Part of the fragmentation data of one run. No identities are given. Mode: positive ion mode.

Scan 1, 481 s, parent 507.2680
|MZ|rel. int. [%]|
|---:|---:|
|184.0714|100|
|104.1056|98|
|507.2682|97|
|339.2878|40|
|313.2730|35|
|124.9976|16|
|195.0017|15|
|181.0258|14|
|331.2814|12|
|237.0929|8|
|240.0983|8|
|86.0940|7|
|176.9901|7|
|504.3002|7|
|365.3021|6|
|337.2708|5|
|269.0404|5|
|415.2218|5|
|327.2830|5|
|85.1003|4|
|447.2457|4|
|257.2483|4|
|185.0768|4|
|314.2768|4|
|442.3730|4|
|504.2672|4|
|105.1091|4|
|136.0430|4|
|265.2520|3|
|347.1650|3|
|504.3579|3|
|505.3128|3|
|259.2410|3|
|353.2698|3|
|397.2868|3|
|452.3237|3|

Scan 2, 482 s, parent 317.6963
|MZ|rel. int. [%]|
|---:|---:|
|306.1929|100|
|306.1508|70|
|315.1978|56|
|306.6904|45|
|303.6835|34|
|217.1375|25|
|232.1467|23|
|188.0980|22|
|201.1621|22|
|250.1625|21|
|255.2254|20|
|306.7242|20|
|216.0501|20|
|244.9876|20|
|274.1659|20|
|303.1747|20|
|169.0986|19|
|179.0894|19|
|279.2249|19|
|143.0688|18|
|225.1434|18|
|247.9772|18|
|133.0974|18|
|174.2247|18|
|295.1844|18|
|217.1148|17|
|275.2010|17|
|229.1875|16|
|245.0818|16|
|299.1572|16|
|306.3384|16|
|83.0500|16|
|117.0717|16|
|185.1219|16|
|315.6790|16|
|155.0383|15|

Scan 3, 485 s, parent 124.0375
|MZ|rel. int. [%]|
|---:|---:|
|124.0363|100|
|116.9719|7|
|84.9578|6|
|78.0325|5|
|115.9609|4|
|113.9594|4|

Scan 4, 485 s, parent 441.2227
|MZ|rel. int. [%]|
|---:|---:|
|441.2261|100|
|439.3107|16|
|439.3587|15|
|193.1573|13|
|161.1301|11|
|266.2775|11|
|233.1819|11|
|147.1235|11|
|190.1697|11|
|439.2529|11|
|425.3342|9|
|201.1633|8|
|343.9342|8|
|159.1159|8|
|350.2863|8|
|107.0808|8|
|155.0591|8|
|422.3664|7|
|93.0688|7|
|247.1963|7|
|287.2449|7|
|394.3627|7|
|145.1006|6|
|163.1129|6|
|115.0370|6|
|340.2529|6|
|413.2971|6|
|243.9027|6|
|270.1969|6|
|371.1945|6|
|389.0657|6|
|405.3026|6|
|420.2016|6|
|130.9966|5|
|161.0924|5|
|166.1218|5|

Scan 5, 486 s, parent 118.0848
|MZ|rel. int. [%]|
|---:|---:|
|118.0862|100|
|101.0596|9|

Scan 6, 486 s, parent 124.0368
|MZ|rel. int. [%]|
|---:|---:|
|124.0377|100|
|116.9718|8|
|115.9450|5|

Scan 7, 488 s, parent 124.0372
|MZ|rel. int. [%]|
|---:|---:|
|124.0367|100|
|122.0190|4|

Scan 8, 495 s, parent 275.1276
|MZ|rel. int. [%]|
|---:|---:|
|136.9309|100|
|263.1252|53|
|254.1248|43|
|152.0077|42|
|154.9408|41|
|210.9635|29|
|264.1370|24|
|192.9539|22|
|153.1243|20|
|272.1322|19|
|172.9524|17|
|135.1156|15|
|85.0659|15|
|269.1399|14|
|118.9164|13|
|246.9803|12|
|212.9819|11|
|125.1208|11|
|259.9368|11|
|190.9546|10|
|111.1137|10|
|213.0613|10|
|228.9627|10|
|255.2123|9|
|247.1066|9|
|97.1027|8|
|143.0040|8|
|249.1387|8|
|237.2181|7|
|216.1298|6|
|265.9155|6|
|256.1200|5|

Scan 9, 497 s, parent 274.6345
|MZ|rel. int. [%]|
|---:|---:|
|263.1270|100|
|210.9636|34|
|152.0137|30|
|254.1199|30|
|264.9922|22|
|245.1668|21|
|111.1134|19|
|121.0982|19|
|246.9837|18|
|192.9531|18|
|154.1520|17|
|136.9296|17|
|228.9700|16|
|199.1146|16|
|255.1358|15|
|249.0865|14|
|253.8091|12|
|97.0987|11|
|161.0117|11|
|118.9146|10|
|264.1197|10|
|217.1063|9|
|81.0674|9|
|133.0014|9|
|196.0933|9|
|155.0069|8|
|205.9408|8|
|227.1631|8|
|241.0858|8|
|190.9594|7|
|153.1222|7|
|247.9772|6|
|113.0333|6|
|136.9091|5|

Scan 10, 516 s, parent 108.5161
|MZ|rel. int. [%]|
|---:|---:|
|98.5094|100|
|96.0062|78|
|87.0035|52|
|106.5156|17|
|88.5407|5|

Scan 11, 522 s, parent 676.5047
|MZ|rel. int. [%]|
|---:|---:|
|351.2483|100|
|348.2406|24|
|512.3723|16|
|352.2517|14|
|348.7421|12|
|512.8741|10|
|230.1329|8|
|513.3768|4|
|311.1880|3|
|349.2448|3|
|112.0265|3|
|223.0466|2|

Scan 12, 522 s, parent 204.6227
|MZ|rel. int. [%]|
|---:|---:|
|193.1154|100|
|131.0003|60|
|149.0111|57|
|202.1159|29|
|167.0180|22|
|149.1302|15|
|184.1114|13|
|81.0699|9|
|95.0846|9|
|194.1217|9|
|86.9766|8|
|123.1147|8|
|135.1144|8|
|132.0026|7|
|110.1005|6|
|193.0739|6|
|97.1024|5|
|105.8660|5|
|130.9702|5|
|166.8960|5|
|121.0980|5|
|86.0574|4|
|125.0928|4|
|153.0005|4|
|164.1503|4|
|147.0772|4|
|133.1010|3|
|203.0493|3|
|163.1414|3|
|168.0310|3|

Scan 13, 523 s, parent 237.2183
|MZ|rel. int. [%]|
|---:|---:|
|237.2162|100|
|219.2022|19|
|123.1153|14|
|233.1315|12|
|139.1192|12|
|108.0211|10|
|149.1309|9|
|190.0632|9|
|190.9896|9|
|107.0863|9|
|81.0686|9|
|85.0987|8|
|117.9549|8|
|199.0542|8|
|203.1402|7|
|184.0700|7|
|209.0335|7|
|151.1500|7|
|149.0058|6|
|155.9755|6|
|212.0348|6|
|139.1059|6|
|157.0154|6|
|83.0851|6|
|133.1009|6|
|153.0028|5|
|190.1491|5|
|135.1122|4|
|95.0837|4|

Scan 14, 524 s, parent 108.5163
|MZ|rel. int. [%]|
|---:|---:|
|95.0195|100|
|80.9984|67|
|86.0056|57|
|96.0050|55|
|77.9983|52|
|87.0052|48|
|105.0114|47|

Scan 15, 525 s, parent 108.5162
|MZ|rel. int. [%]|
|---:|---:|
|87.0028|100|
|77.9989|74|
|96.0054|26|
|98.9531|25|
|90.9462|24|
|95.0671|14|
|94.0074|13|

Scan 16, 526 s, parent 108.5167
|MZ|rel. int. [%]|
|---:|---:|
|96.0088|100|
|77.9984|77|
|87.0042|58|
|82.9963|34|
|86.0028|34|
|88.0051|34|

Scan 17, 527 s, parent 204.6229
|MZ|rel. int. [%]|
|---:|---:|
|193.1143|100|
|130.9984|38|
|149.0105|25|
|81.0687|10|
|202.1206|9|
|184.1101|8|
|121.0992|8|
|167.0202|7|
|107.0841|5|
|95.0841|4|
|97.1015|4|
|109.1041|4|
|98.9726|3|
|83.0873|3|
|135.1137|3|
|185.9398|3|
|132.9922|3|
|161.0843|3|
|123.0947|2|
|100.9937|2|
|150.1306|2|
|154.1349|2|
|167.1433|2|
|93.0655|2|
|181.1525|2|
|130.0480|2|

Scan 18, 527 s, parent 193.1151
|MZ|rel. int. [%]|
|---:|---:|
|193.1137|100|
|149.0088|24|
|184.1049|22|
|160.9759|14|
|177.0648|13|
|175.1444|11|
|106.9413|11|
|135.0420|11|
|167.0109|11|
|134.9255|10|
|95.0827|10|
|164.9839|10|
|93.0677|9|
|125.0931|9|
|170.9872|9|
|130.9968|9|
|151.0095|8|
|98.9644|8|
|76.9520|7|
|174.9706|7|
|142.9764|6|
|171.9897|6|

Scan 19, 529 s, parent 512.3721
|MZ|rel. int. [%]|
|---:|---:|
|348.2399|100|
|348.7426|39|
|512.3719|21|
|311.1884|21|
|230.1326|16|
|349.2410|10|
|329.1953|6|
|293.1728|6|
|130.9995|6|
|223.0466|5|
|385.2174|3|
|112.0281|3|
|510.3864|3|
|193.1146|2|
|348.1927|2|
|495.3170|2|
|104.1064|2|
|312.1911|2|
|330.1997|2|
|294.1808|2|

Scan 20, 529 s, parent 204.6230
|MZ|rel. int. [%]|
|---:|---:|
|193.1144|100|
|149.0100|54|
|131.0019|38|
|184.1077|17|
|167.0199|16|
|202.1205|13|
|135.1174|8|
|153.0045|5|
|107.0845|5|
|97.0969|5|
|137.1297|4|
|163.1444|4|
|190.0622|3|
|83.0840|3|
|153.1192|3|
|96.0912|3|
|98.9771|3|
|111.1159|3|
|109.1035|3|
|141.1228|3|
|133.1016|3|
|138.1342|3|
|162.0372|3|
|194.1168|3|
|195.1070|3|
|95.0839|2|
|162.9030|2|
|150.0128|2|
|192.8560|2|
|184.0486|2|
|108.0845|2|
|122.1020|2|
|136.1174|2|
|93.0689|2|

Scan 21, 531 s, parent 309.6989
|MZ|rel. int. [%]|
|---:|---:|
|298.1886|100|
|298.6921|47|
|248.1571|43|
|307.1954|36|
|286.6911|24|
|299.1933|23|
|239.1525|18|
|295.6932|17|
|307.7001|17|
|266.1692|15|
|175.1503|14|
|149.1299|13|
|97.9906|13|
|295.6776|12|
|297.9164|11|
|230.1636|11|
|97.1016|10|
|151.0455|10|
|284.1368|9|
|288.1576|9|
|115.0075|9|
|123.1223|9|
|223.1440|9|
|111.0829|8|
|257.1536|8|
|253.0828|8|
|271.1424|8|
|293.2251|8|
|119.0816|8|
|226.0048|8|
|172.1177|8|
|206.1286|8|
|289.1865|8|
|128.0578|7|
|211.0571|7|
|297.6931|7|

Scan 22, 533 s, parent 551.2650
|MZ|rel. int. [%]|
|---:|---:|
|551.2654|100|
|523.2731|16|
|524.2689|9|
|137.1365|7|
|408.2342|7|
|507.2415|7|
|535.2298|7|
|436.2336|6|
|131.0719|6|
|522.2586|5|
|532.3683|5|
|297.1872|5|
|452.2836|5|
|117.0504|5|
|448.1971|5|
|538.2524|5|
|130.0888|5|
|365.1859|5|
|449.2337|5|
|549.3606|4|
|385.7508|4|
|496.2817|4|
|391.1476|4|
|391.2514|4|
|531.6319|4|
|202.1688|4|
|351.1787|4|
|435.1968|4|
|304.1322|4|
|418.1740|3|
|450.2471|3|
|517.2940|3|
|218.1024|3|
|437.2286|3|
|530.3082|3|
|154.8636|3|

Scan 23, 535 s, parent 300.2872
|MZ|rel. int. [%]|
|---:|---:|
|300.2905|100|
|193.0844|7|
|97.1011|6|
|151.1476|6|
|263.2400|6|
|298.2883|6|
|89.0565|6|
|259.1624|6|
|265.2033|5|
|252.1202|5|
|261.2369|5|
|85.1019|5|
|246.9521|5|
|81.0716|5|
|188.0789|5|
|256.1353|5|
|135.0113|4|
|139.1460|4|
|283.2674|4|
|284.2527|4|
|141.0708|4|
|243.2331|4|
|285.0012|4|
|111.1165|4|
|194.1050|4|
|109.1036|4|
|93.0680|3|
|121.1034|3|
|245.2229|3|
|141.1600|3|
|239.2393|3|
|281.2745|3|
|211.2078|3|
|129.0881|2|

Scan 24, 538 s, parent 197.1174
|MZ|rel. int. [%]|
|---:|---:|
|130.9997|100|
|149.0096|77|
|167.0208|47|
|81.0688|23|
|135.1150|18|
|151.0165|14|
|95.0846|11|
|112.9916|9|
|121.0993|9|
|98.9734|9|
|123.1117|8|
|170.0412|8|
|137.1298|6|
|93.0676|6|
|100.9888|5|
|137.0096|5|
|153.1260|5|
|97.0652|5|
|109.0993|5|
|124.1203|5|
|127.0324|5|
|149.1296|5|
|105.0682|5|
|133.1672|5|
|150.0136|5|
|81.0349|4|
|197.1142|4|
|131.0794|4|
|97.0978|3|
|103.0088|3|

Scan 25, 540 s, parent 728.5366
|MZ|rel. int. [%]|
|---:|---:|
|377.2639|100|
|374.2563|86|
|551.3967|44|
|374.7581|40|
|551.8981|34|
|378.2681|19|
|337.2034|12|
|243.1405|10|
|552.3976|9|
|375.2598|9|
|319.1927|6|
|130.9996|6|
|197.1167|4|
|206.1232|4|
|552.9003|3|
|149.0109|3|
|263.2337|3|
|338.2074|2|

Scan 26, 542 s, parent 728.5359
|MZ|rel. int. [%]|
|---:|---:|
|377.2638|100|
|374.2564|96|
|551.3956|55|
|374.7578|49|
|551.8975|32|
|378.2663|18|
|552.3997|17|
|337.2028|13|
|243.1411|12|
|375.2594|11|
|130.9994|7|
|319.1912|6|
|197.1185|5|
|263.2349|5|
|206.1223|5|
|552.9014|4|
|375.7615|3|
|149.0090|2|
|223.0467|2|

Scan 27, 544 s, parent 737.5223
|MZ|rel. int. [%]|
|---:|---:|
|383.2429|100|
|384.2422|46|
|383.7452|45|
|382.2424|30|
|263.2347|20|
|384.7433|15|
|335.1642|14|
|382.7414|12|
|385.2422|10|
|411.1995|9|
|409.2009|7|
|379.2702|7|
|381.7445|6|
|337.2692|6|
|560.3813|6|
|378.2693|6|
|561.3839|6|
|245.2251|6|
|377.2613|5|
|386.2536|5|
|252.1275|5|
|264.2373|4|
|241.0206|4|
|413.1955|4|
|560.8874|4|
|385.7401|4|
|559.3844|4|
|412.2030|3|
|336.1682|3|
|243.0134|3|
|215.0182|3|
|229.0352|3|
|123.1150|3|
|334.1671|3|
|163.1465|2|
|385.2083|2|

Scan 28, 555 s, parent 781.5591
|MZ|rel. int. [%]|
|---:|---:|
|427.2787|100|
|377.2645|39|
|428.2854|24|
|378.2658|8|
|429.2858|6|
|424.2723|4|
|399.7681|3|
|374.2552|3|
|184.0678|2|
|222.1232|2|
|374.7586|2|
|399.2668|2|
|601.4158|2|

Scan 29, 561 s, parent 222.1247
|MZ|rel. int. [%]|
|---:|---:|
|222.1249|100|
|149.0074|23|
|79.0533|9|
|131.0862|9|
|200.9626|9|
|167.0165|8|
|131.0034|7|
|212.1258|7|
|215.1177|6|
|156.0647|6|
|95.0824|5|
|96.0885|5|
|109.1001|5|
|213.1237|5|
|210.1445|5|
|135.1116|5|
|149.0808|5|
|217.0776|5|
|162.1312|4|
|164.0414|4|
|137.1274|4|
|105.0466|4|
|136.9851|4|
|181.0831|4|
|210.0451|4|
|81.0688|3|
|171.0807|3|
|93.0664|3|
|137.9600|3|
|169.9735|3|
|173.1304|3|
|215.0338|3|
|105.0617|3|
|123.1174|3|
|150.0042|3|
|185.1136|3|

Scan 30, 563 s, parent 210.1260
|MZ|rel. int. [%]|
|---:|---:|
|210.1248|100|
|149.0097|84|
|130.9999|45|
|91.0530|19|
|132.9494|18|
|113.0909|17|
|120.0849|16|
|82.9800|14|
|144.9970|14|
|167.0188|13|
|121.0955|13|
|131.0852|12|
|148.9842|11|
|168.0706|11|
|206.0444|11|
|157.0156|10|
|97.1020|9|
|173.1270|8|
|129.0663|5|

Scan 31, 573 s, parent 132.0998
|MZ|rel. int. [%]|
|---:|---:|
|132.1006|100|
|86.0965|62|
|111.0209|11|
|98.0055|7|
|115.9622|6|
|118.0253|6|
|121.9663|5|
|112.9887|5|
|108.9563|4|
|86.9744|3|

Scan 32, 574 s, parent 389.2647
|MZ|rel. int. [%]|
|---:|---:|
|389.2627|100|
|387.7629|28|
|371.2531|19|
|327.2886|18|
|387.2486|15|
|225.7497|13|
|284.1245|13|
|352.1765|12|
|223.1449|12|
|276.2431|12|
|123.0414|11|
|167.0181|11|
|387.3271|11|
|369.2240|10|
|177.1650|9|
|231.1332|9|
|118.9956|9|
|349.2145|8|
|375.1899|8|
|151.1202|8|
|165.1231|8|
|223.2539|8|
|165.0961|7|
|377.1839|7|
|387.3777|7|
|295.1039|7|
|332.2947|7|
|353.0455|7|
|375.3239|7|
|336.0382|6|
|387.1888|6|
|97.0979|6|
|225.0386|6|
|230.9831|6|
|253.2025|6|
|342.3187|6|

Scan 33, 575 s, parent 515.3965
|MZ|rel. int. [%]|
|---:|---:|
|350.2565|100|
|350.7581|44|
|515.3951|25|
|231.1416|22|
|331.2142|18|
|313.2027|12|
|351.2576|10|
|223.0477|10|
|387.2394|9|
|295.1908|9|
|240.1476|8|
|348.2617|8|
|112.0277|7|
|405.2498|7|
|130.9990|6|
|149.0113|5|
|332.2170|3|
|348.7575|3|
|388.2459|3|
|513.3972|3|
|350.1991|3|
|142.0213|2|
|313.2690|2|
|314.2063|2|
|155.0072|2|
|359.2579|2|

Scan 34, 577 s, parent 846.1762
|MZ|rel. int. [%]|
|---:|---:|
|350.2557|100|
|515.3951|84|
|515.8965|56|
|350.7580|40|
|516.3980|22|
|231.1410|11|
|387.2388|10|
|331.2124|8|
|513.3965|8|
|351.2568|7|
|313.2021|7|
|516.9031|6|
|223.0466|5|
|513.8965|4|
|388.2411|3|
|519.3033|3|
|295.1898|3|
|313.2712|3|
|348.2588|3|
|352.2501|2|
|112.0264|2|
|405.2473|2|
|359.2585|2|
|514.4021|2|
|517.8939|2|
|517.3940|2|

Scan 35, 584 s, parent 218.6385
|MZ|rel. int. [%]|
|---:|---:|
|131.0005|100|
|207.1331|60|
|149.0131|31|
|167.0209|26|
|95.0833|17|
|198.1311|16|
|216.1332|14|
|217.1023|13|
|136.1180|13|
|81.0735|11|
|151.1464|9|
|123.1128|8|
|198.8862|7|
|132.0039|6|
|149.1296|6|
|97.0996|6|
|130.9803|6|
|185.0374|6|
|86.9759|6|
|109.0972|5|
|171.0133|4|

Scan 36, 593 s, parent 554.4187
|MZ|rel. int. [%]|
|---:|---:|
|376.2717|100|
|376.7734|52|
|339.2185|26|
|554.4173|23|
|244.1507|16|
|321.2064|13|
|377.2748|12|
|357.2284|7|
|130.9996|5|
|223.0464|5|
|340.2200|4|
|207.1296|4|
|378.2671|3|
|395.2478|3|
|112.0265|3|
|339.2921|2|
|413.2560|2|

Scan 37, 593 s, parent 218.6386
|MZ|rel. int. [%]|
|---:|---:|
|207.1298|100|
|130.9998|71|
|149.0073|53|
|97.1020|27|
|217.1041|25|
|83.0843|19|
|95.0839|19|
|198.1250|15|
|216.1339|14|
|111.0819|14|
|107.0836|11|
|193.1892|9|
|208.1256|8|
|173.0807|7|
|180.0560|7|
|84.0886|7|
|121.0987|6|
|132.0006|6|
|167.0204|6|
|198.1879|6|
|98.9764|6|
|153.0030|5|
|183.1052|4|

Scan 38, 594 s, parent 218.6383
|MZ|rel. int. [%]|
|---:|---:|
|207.1292|100|
|131.0011|32|
|217.1011|26|
|149.0086|23|
|208.1322|16|
|216.1371|13|
|95.0829|10|
|167.0234|8|
|200.1202|6|
|112.9888|6|
|209.1265|6|
|97.1036|5|
|198.1304|4|
|84.0858|4|
|109.1073|4|
|83.0475|4|
|197.1135|4|
|200.8702|4|
|163.1446|3|
|123.1117|3|
|107.0626|3|
|116.9626|3|
|132.0041|3|
|107.0825|3|
|133.0024|3|
|83.0822|3|
|177.0077|3|
|206.1190|3|
|81.0686|2|
|137.1291|2|
|111.1158|2|

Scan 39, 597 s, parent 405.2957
|MZ|rel. int. [%]|
|---:|---:|
|405.2948|100|
|171.1361|40|
|337.2057|4|
|172.1432|4|
|385.3585|2|
|403.3235|1|
|173.1353|1|
|364.7401|1|
|171.1074|1|
|247.1566|1|
|192.0672|1|
|403.2862|1|
|278.2037|1|
|363.1612|1|
|291.8509|1|
|240.0755|1|
|336.3029|1|
|368.1849|1|
|383.3699|1|
|277.1711|1|
|326.0620|1|
|204.0246|1|
|235.0989|1|
|355.2070|1|

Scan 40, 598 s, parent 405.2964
|MZ|rel. int. [%]|
|---:|---:|
|405.2950|100|
|171.1354|69|
|172.1391|5|
|403.2862|4|
|127.1114|4|
|173.1456|3|
|337.1968|3|
|328.4056|3|
|385.7656|2|
|99.1160|2|
|369.2306|2|
|161.1236|2|
|171.0490|2|
|238.9998|2|
|130.9982|2|
|167.0804|2|
|319.1948|2|
|269.2224|1|
|117.1036|1|
|133.0817|1|

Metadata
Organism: Mus musculus
MS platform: maXis
Preparation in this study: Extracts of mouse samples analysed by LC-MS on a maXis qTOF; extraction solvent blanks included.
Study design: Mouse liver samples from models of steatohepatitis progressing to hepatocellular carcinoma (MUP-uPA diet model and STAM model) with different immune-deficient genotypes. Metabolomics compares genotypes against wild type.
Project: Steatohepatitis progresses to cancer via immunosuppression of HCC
